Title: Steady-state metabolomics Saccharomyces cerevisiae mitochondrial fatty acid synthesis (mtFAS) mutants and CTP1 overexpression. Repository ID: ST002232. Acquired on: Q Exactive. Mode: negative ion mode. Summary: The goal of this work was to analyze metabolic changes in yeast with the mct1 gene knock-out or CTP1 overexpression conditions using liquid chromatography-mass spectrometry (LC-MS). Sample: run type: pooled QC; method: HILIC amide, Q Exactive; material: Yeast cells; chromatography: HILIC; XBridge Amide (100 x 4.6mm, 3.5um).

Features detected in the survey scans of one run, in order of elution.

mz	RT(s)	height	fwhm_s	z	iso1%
487.178	651	2.0e6	8	-	-
147.043	651	2.0e6	10	-	-
353.037	651	1.2e6	20	-	-
128.031	652	1.4e6	6	-	-
146.041	652	5.5e6	7	-	-
697.147	652	1.1e6	21	1	26
146.041	653	7.1e6	8	-	-
183.978	653	1.0e6	1	-	-
315.069	653	1.8e6	18	-	-
696.144	653	4.0e6	20	-	-
246.971	653	1.0e6	18	-	-
146.065	653	2.9e6	3	-	-
182.987	653	1.4e6	12	-	-
98.025	654	1.4e6	27	-	-
349.019	654	3.6e6	13	-	-
106.041	654	1.9e6	2	-	-
348.034	654	1.6e6	7	-	-
331.046	654	1.2e6	16	-	-
103.060	654	4.6e6	15	-	-
183.978	654	9.6e5	3	-	-
134.018	655	1.7e6	18	-	-
188.002	655	1.5e6	8	-	-
351.014	655	1.5e6	13	1	18
317.045	655	1.0e6	7	-	-
84.046	655	9.7e5	11	-	-
316.060	655	9.6e5	4	-	-
148.050	655	4.9e6	16	-	-
334.071	655	1.2e6	7	-	-
331.055	656	3.8e6	17	-	-
383.104	656	1.6e6	7	-	-
304.013	656	2.1e6	10	-	-
303.029	656	1.3e6	9	-	-
82.030	656	1.0e6	1	-	-
314.097	657	1.5e6	12	-	-
125.036	657	1.3e6	14	-	-
254.078	658	2.0e6	12	-	-
109.041	658	1.5e6	14	-	-
174.971	658	1.2e6	13	-	-
132.034	658	6.5e6	2	-	-
344.032	658	1.0e6	9	-	-
272.089	658	4.4e6	13	1	17
308.072	659	3.7e6	12	1	14
335.003	660	3.9e6	8	-	-
288.066	660	2.7e6	11	-	-
328.058	660	1.7e6	13	-	-
336.998	660	1.6e6	7	-	-
308.081	660	1.3e6	10	-	-
406.002	660	3.3e6	10	1	23
113.036	660	3.1e6	2	-	-
146.065	661	2.4e6	4	-	-
301.065	661	2.4e6	7	-	-
325.991	661	1.9e6	7	-	-
334.019	661	1.6e6	8	-	-
317.039	661	9.9e5	6	-	-
106.041	661	1.0e6	1	-	-
132.024	663	1.6e6	5	-	-
474.146	663	1.2e6	9	-	-
112.938	663	3.3e6	10	-	-
88.043	663	3.3e6	4	-	-
262.002	663	1.7e6	9	-	-
336.000	663	1.1e6	8	-	-
246.043	664	3.2e6	9	-	-
129.039	664	3.1e6	3	-	-
134.035	664	1.9e6	5	-	-
88.043	664	3.8e6	2	-	-
247.971	664	2.1e6	17	-	-
71.014	665	5.9e6	18	-	-
72.009	665	2.7e6	11	-	-
116.921	665	1.5e6	24	-	-
289.997	665	1.3e6	8	-	-
125.966	665	2.0e6	7	-	-
287.049	665	3.2e6	9	-	-
106.041	665	2.0e6	1	-	-
292.992	665	2.1e6	10	-	-
303.023	665	1.1e6	8	-	-
74.025	666	3.9e6	10	-	-
132.025	666	3.0e6	4	-	-
321.998	666	9.9e5	9	-	-
143.976	666	3.8e6	13	-	-
320.003	666	3.2e6	9	-	-
95.025	666	1.7e6	14	-	-
322.982	667	4.5e6	10	1	10
321.984	667	3.9e6	10	-	-
111.020	667	1.2e6	13	-	-
175.040	668	1.2e6	2	-	-
89.044	668	2.3e6	17	-	-
85.030	668	2.2e6	18	-	-
132.026	668	4.6e6	7	-	-
106.041	668	9.9e5	2	-	-
231.955	669	4.0e6	17	-	-
132.026	669	3.9e6	6	-	-
173.009	669	1.5e6	16	-	-
330.055	670	1.6e6	13	-	-
248.969	670	1.8e6	16	1	13
133.028	670	1.7e6	18	-	-
129.020	670	2.8e6	39	-	-
168.971	671	1.9e6	13	-	-
158.010	671	7.1e6	17	1	7
272.967	671	1.0e6	12	-	-
106.041	671	3.5e6	1	-	-
176.034	671	9.5e5	16	-	-
346.967	671	1.1e6	10	-	-
275.961	672	1.6e6	15	-	-
132.026	673	4.6e6	2	-	-
175.041	673	3.4e6	16	-	-
343.019	673	6.5e6	14	-	-
132.026	674	4.1e6	4	-	-
345.014	674	2.5e6	12	-	-
344.016	674	1.9e6	11	-	-
106.041	674	1.4e6	1	-	-
157.026	675	2.5e6	19	-	-
132.026	676	4.0e6	4	-	-
113.036	676	5.0e6	3	-	-
106.041	676	2.5e6	2	-	-
373.061	678	2.3e6	15	-	-
389.035	678	1.1e6	15	-	-
132.026	679	3.1e6	2	-	-
104.036	679	4.3e6	1	-	-
132.026	680	3.2e6	2	-	-
432.139	680	1.1e6	7	1	19
389.133	680	1.0e6	11	-	-
113.036	682	3.0e6	1	-	-
302.101	682	2.3e6	11	-	-
316.116	683	5.4e6	10	1	12
367.046	683	1.7e6	23	-	-
132.025	684	1.6e6	4	-	-
299.101	684	2.4e6	11	1	10
106.041	684	1.1e6	2	-	-
365.051	685	4.5e6	23	-	-
88.043	685	1.6e6	3	-	-
271.001	685	1.0e6	26	-	-
106.041	687	2.4e6	1	1	9
115.921	689	1.6e6	4	-	-
404.104	690	1.5e6	4	1	14
133.018	690	1.8e6	2	1	5
270.003	690	1.0e6	24	-	-
134.895	690	3.3e6	3	-	-
136.892	690	1.1e6	4	-	-
253.987	691	3.2e6	3	1	8
175.061	691	2.5e6	6	1	7
191.987	691	9.6e5	3	-	-
133.018	691	1.4e6	2	-	-
113.036	692	1.7e6	10	-	-
496.178	692	1.9e6	4	1	24
93.046	693	1.8e6	3	-	-
558.064	693	1.3e6	10	1	22
347.087	694	2.8e6	8	1	14
255.014	694	1.1e6	8	-	-
297.060	695	1.1e6	7	-	-
201.026	695	1.5e6	27	-	-
281.108	696	1.3e6	10	1	13
93.046	697	2.8e6	8	-	-
137.036	697	2.5e6	10	1	7
106.041	697	1.8e6	2	-	-
169.986	697	1.6e6	10	1	7
118.051	697	1.5e6	6	-	-
217.003	697	1.2e6	29	1	10
251.097	697	1.1e6	9	-	-
192.018	697	2.2e6	7	-	-
98.025	697	1.2e6	27	1	7
110.073	697	1.4e6	6	1	8
136.052	697	1.3e6	11	-	-
131.083	697	1.2e6	11	-	-
267.963	698	1.9e6	8	1	8
155.060	699	1.1e6	10	1	7
110.073	699	1.3e6	3	-	-
134.048	699	1.2e6	7	-	-
214.049	699	3.1e6	9	1	6
85.004	699	1.0e6	5	-	-
403.555	699	1.1e6	10	-	-
139.976	700	1.3e6	8	-	-
158.989	700	1.5e6	12	-	-
352.945	700	1.4e6	8	-	-
142.975	700	4.6e6	11	1	4
263.097	701	1.3e6	6	-	-
133.015	702	2.0e6	2	-	-
106.041	703	2.8e6	1	-	-
117.929	703	1.0e6	1	-	-
134.916	703	3.6e6	16	-	-
134.895	703	1.6e6	1	-	-
132.035	703	1.5e6	2	-	-
526.824	703	1.2e6	13	-	-
79.957	703	1.2e6	2	-	-
194.906	704	3.0e6	2	-	-
71.014	704	1.5e6	2	-	-
106.041	704	1.9e6	2	-	-
252.915	705	4.9e6	2	-	-
176.934	705	1.8e6	2	-	-
175.937	705	1.7e6	3	1	22
156.927	705	1.8e6	3	-	-
79.957	705	3.2e6	2	-	-
198.974	705	1.6e6	11	-	-
117.929	705	1.1e6	3	-	-
197.885	705	1.0e6	3	-	-
316.854	705	4.4e6	18	-	-
238.892	706	1.1e6	17	-	-
414.831	706	1.1e6	14	-	-
106.041	706	2.4e6	1	-	-
79.957	707	3.9e6	3	-	-
332.868	707	3.1e6	18	-	-
428.847	708	2.6e6	17	-	-
234.891	708	1.4e6	7	-	-
504.749	709	3.1e6	16	1	8
406.772	710	5.0e6	17	-	-
313.855	710	1.3e6	12	-	-
756.521	710	1.0e6	13	-	-
161.046	711	2.5e6	15	-	-
158.939	711	1.7e6	12	-	-
97.964	711	1.0e6	5	-	-
218.877	712	3.1e6	19	-	-
318.852	712	1.2e6	16	-	-
394.754	712	1.2e6	14	-	-
484.672	712	5.1e6	14	-	-
602.726	712	1.2e6	13	-	-
716.565	713	2.5e6	12	-	-
618.598	713	3.7e6	12	-	-
656.553	713	2.1e6	14	-	-
408.770	713	1.9e6	15	-	-
239.077	713	1.4e6	9	-	-
658.551	713	1.3e6	14	-	-
566.636	713	1.3e6	14	-	-
718.563	714	1.7e6	12	-	-
448.712	714	1.6e6	12	-	-
392.756	714	3.2e6	17	-	-
490.733	714	1.3e6	16	-	-
486.669	714	1.1e6	15	-	-
79.957	715	6.6e6	4	-	-
620.595	715	2.3e6	14	-	-
194.937	715	4.4e6	16	-	-
814.532	715	1.6e6	10	-	-
754.523	715	1.4e6	11	-	-
180.922	716	1.5e6	17	-	-
79.957	716	7.1e6	1	-	-
680.605	716	2.7e6	11	-	-
410.756	716	1.2e6	13	-	-
312.790	716	1.1e6	14	-	-
580.640	717	6.6e6	13	-	-
546.680	717	1.7e6	11	-	-
678.608	717	4.7e6	12	-	-
582.639	717	3.6e6	14	-	-
272.837	717	2.7e6	14	-	-
233.087	717	1.5e6	5	-	-
816.529	717	1.2e6	6	-	-
914.497	718	3.0e6	8	-	-
544.683	718	6.8e6	13	-	-
177.922	718	1.7e6	13	-	-
612.955	718	9.6e5	5	-	-
912.500	719	3.9e6	9	-	-
644.648	719	3.7e6	9	-	-
916.494	719	1.1e6	7	-	-
233.883	720	3.7e6	13	-	-
780.572	720	2.3e6	8	-	-
263.097	720	2.0e6	7	-	-
71.186	720	1.2e6	10	-	-
477.032	721	1.0e6	7	-	-
508.723	721	2.9e6	10	-	-
234.888	721	2.8e6	10	-	-
196.932	722	3.4e6	8	-	-
81.953	723	9.8e5	6	-	-
350.796	723	9.7e5	7	-	-
314.864	723	2.1e6	5	-	-
330.842	723	1.7e6	4	-	-
608.079	723	1.2e6	6	-	-
236.884	723	1.2e6	7	-	-
741.998	724	2.0e6	4	-	-
330.851	724	1.2e6	6	-	-
195.927	724	3.0e6	9	-	-
450.787	724	1.3e6	5	-	-
488.756	724	1.1e6	6	-	-
607.078	725	4.0e6	5	-	-
216.909	725	3.7e6	7	-	-
194.919	725	1.1e6	4	-	-
180.883	725	1.2e6	9	-	-
194.935	726	2.9e6	2	-	-
138.971	726	2.0e6	9	-	-
261.835	726	1.6e6	8	-	-
439.076	726	6.7e6	9	1	17
260.839	726	2.5e6	7	1	16
445.026	726	1.6e6	10	-	-
579.946	726	1.0e6	5	-	-
257.845	727	1.2e6	7	-	-
157.026	727	9.7e5	24	-	-
158.939	727	1.3e6	4	-	-
341.109	728	6.4e6	6	1	15
401.130	728	5.2e6	6	1	17
113.036	728	1.2e6	21	-	-
128.040	729	1.2e6	8	-	-
387.114	729	2.3e6	7	1	14
232.893	729	1.1e6	6	-	-
134.916	730	3.4e6	9	-	-
106.041	730	1.1e6	2	-	-
194.934	730	1.0e6	2	-	-
156.991	730	2.1e6	13	1	6
481.979	730	2.3e6	8	-	-
130.088	731	1.5e6	8	-	-
134.047	731	2.2e6	6	-	-
116.929	732	4.4e6	6	-	-
132.031	732	2.4e6	6	-	-
134.047	732	2.5e6	1	-	-
403.555	732	9.7e5	10	-	-
268.916	733	6.3e6	9	-	-
365.051	734	1.5e6	17	1	12
134.895	734	2.6e6	15	-	-
178.884	735	1.9e6	9	-	-
133.018	735	9.6e5	5	-	-
270.932	735	2.2e6	9	-	-
96.970	735	1.4e6	2	-	-
180.900	735	9.7e5	8	-	-
96.963	736	6.2e6	10	-	-
78.959	736	1.0e6	4	-	-
96.970	737	1.4e6	2	-	-
328.937	737	1.4e6	7	-	-
420.996	738	5.6e6	6	1	11
603.004	738	3.1e6	4	1	19
217.003	738	1.4e6	40	-	-
78.959	738	9.9e5	4	-	-
201.026	738	1.6e6	40	-	-
194.906	740	1.1e6	10	-	-
96.970	741	2.0e6	3	-	-
78.959	741	9.9e5	4	-	-
89.025	741	7.1e6	2	-	-
116.929	742	2.8e6	3	-	-
298.070	742	2.6e6	4	1	11
511.107	742	3.8e6	3	1	17
96.970	742	2.3e6	3	-	-
171.007	742	1.4e6	14	-	-
306.076	742	1.1e6	9	-	-
168.991	742	2.1e6	4	1	8
513.123	742	1.4e6	3	1	17
665.145	742	1.4e6	5	1	28
113.025	742	6.1e6	2	-	-
688.172	742	2.8e6	6	1	29
300.049	742	1.5e6	4	-	-
88.041	742	1.5e6	5	-	-
203.067	742	9.6e5	4	-	-
119.035	743	4.1e6	2	-	-
459.045	743	9.6e5	3	1	28
116.929	743	5.6e6	3	-	-
96.964	744	2.7e6	5	-	-
578.010	744	1.0e6	4	1	22
146.046	744	3.3e6	7	1	7
195.051	744	1.2e6	9	-	-
277.033	744	1.1e6	10	-	-
119.035	744	6.0e6	1	-	-
473.162	745	2.0e6	11	1	23
722.185	745	1.0e6	9	-	-
1004.219	745	3.2e6	5	1	40
562.036	745	2.1e6	6	-	-
130.088	745	1.8e6	37	-	-
155.066	746	1.8e6	11	-	-
470.151	746	1.3e6	9	-	-
904.153	747	1.2e6	6	-	-
134.047	748	5.6e6	7	-	-
721.181	748	3.6e6	10	-	-
179.061	748	2.2e6	5	-	-
446.151	748	1.9e6	8	-	-
180.060	748	6.3e6	9	1	19
460.167	748	1.3e6	7	-	-
115.040	749	1.6e6	8	-	-
83.014	749	1.1e6	3	-	-
87.045	749	1.1e6	7	-	-
683.225	749	7.2e6	8	1	32
85.030	749	6.1e6	9	-	-
87.009	749	4.2e6	10	-	-
409.096	749	2.3e6	7	-	-
201.038	749	1.5e6	8	-	-
333.080	749	1.2e6	7	-	-
615.176	749	9.6e5	6	-	-
99.009	749	9.4e5	8	-	-
423.112	749	4.9e6	8	-	-
543.154	749	3.7e6	6	-	-
339.093	749	2.3e6	6	-	-
585.165	749	2.0e6	6	-	-
162.049	749	2.0e6	10	1	19
157.012	749	1.5e6	7	-	-
97.030	749	1.2e6	9	-	-
385.073	749	1.0e6	6	1	24
387.114	750	5.9e6	9	-	-
102.028	750	2.1e6	8	1	15
273.059	750	1.4e6	6	-	-
144.039	750	1.2e6	8	-	-
787.210	750	1.0e6	6	-	-
75.009	750	9.4e5	13	-	-
141.020	750	1.0e6	10	-	-
134.048	750	4.5e6	11	-	-
311.098	750	2.9e6	9	-	-
281.088	750	6.4e6	9	-	-
261.059	750	5.3e6	8	-	-
251.077	750	5.2e6	10	-	-
305.088	750	4.8e6	8	-	-
125.025	750	4.5e6	9	-	-
171.028	750	4.4e6	8	1	7
149.046	750	4.3e6	9	1	6
289.054	750	4.1e6	8	1	12
401.130	750	3.4e6	8	-	-
139.002	750	2.5e6	8	-	-
243.048	750	2.4e6	6	-	-
803.177	750	2.4e6	9	-	-
71.016	750	1.4e6	3	-	-
340.125	751	4.5e6	6	1	12
